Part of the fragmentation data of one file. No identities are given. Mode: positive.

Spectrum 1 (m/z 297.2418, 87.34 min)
strong (>30%): 279.2240
medium (5-30%): 239.1667
weak (<5%): 122.9969 139.0333 152.9978 169.0795 182.9696 197.1231 199.1409 211.1524 221.1220 225.1763 233.2574 237.1525 243.2290 251.2559 257.0151 261.3228

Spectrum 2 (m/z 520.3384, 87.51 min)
strong (>30%): 184.0222 502.4813

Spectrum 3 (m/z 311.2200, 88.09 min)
strong (>30%): 293.2118
medium (5-30%): 251.2527 253.0895 275.2769
weak (<5%): 106.8937 125.1492 136.9429 182.8954 193.1124 207.0716 224.0850 231.1728 232.9850 265.2520 266.1218 283.3007

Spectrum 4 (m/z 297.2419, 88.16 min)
strong (>30%): 279.2286
medium (5-30%): 239.2247 261.2153
weak (<5%): 165.1817 183.1774 185.2124 197.0886 211.0780 221.2386 225.2739 233.1965 237.1592 257.0745

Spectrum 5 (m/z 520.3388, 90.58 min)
strong (>30%): 502.5294 503.4917
medium (5-30%): 184.0399

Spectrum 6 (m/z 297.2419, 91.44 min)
strong (>30%): 279.2274
medium (5-30%): 139.0747 197.0286 239.2766 261.2703
weak (<5%): 109.0148 123.1017 135.0652 199.1748 211.2166 221.1563

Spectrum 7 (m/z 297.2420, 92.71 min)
strong (>30%): 279.2347
medium (5-30%): 197.2086 239.1944
weak (<5%): 138.9443 152.9997 221.0995 237.0395 261.2722

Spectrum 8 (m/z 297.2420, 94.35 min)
strong (>30%): 279.2306
medium (5-30%): 239.2535
weak (<5%): 139.0622 152.9780 197.0969 221.2786

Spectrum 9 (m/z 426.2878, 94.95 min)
strong (>30%): 408.2666 409.2157
medium (5-30%): 176.2249 199.2290 235.0944 239.3042 252.7972 305.3040 323.0656 325.3502 328.1110 341.1407 349.2433 354.2262 368.7016 379.2917 384.8905 391.0983 407.3682
weak (<5%): 277.2375 363.3329

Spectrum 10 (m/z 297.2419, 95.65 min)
strong (>30%): 279.2278
medium (5-30%): 197.0919 239.1938
weak (<5%): 138.9521 211.2091 221.2346 237.2866

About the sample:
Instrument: LTQ-FT
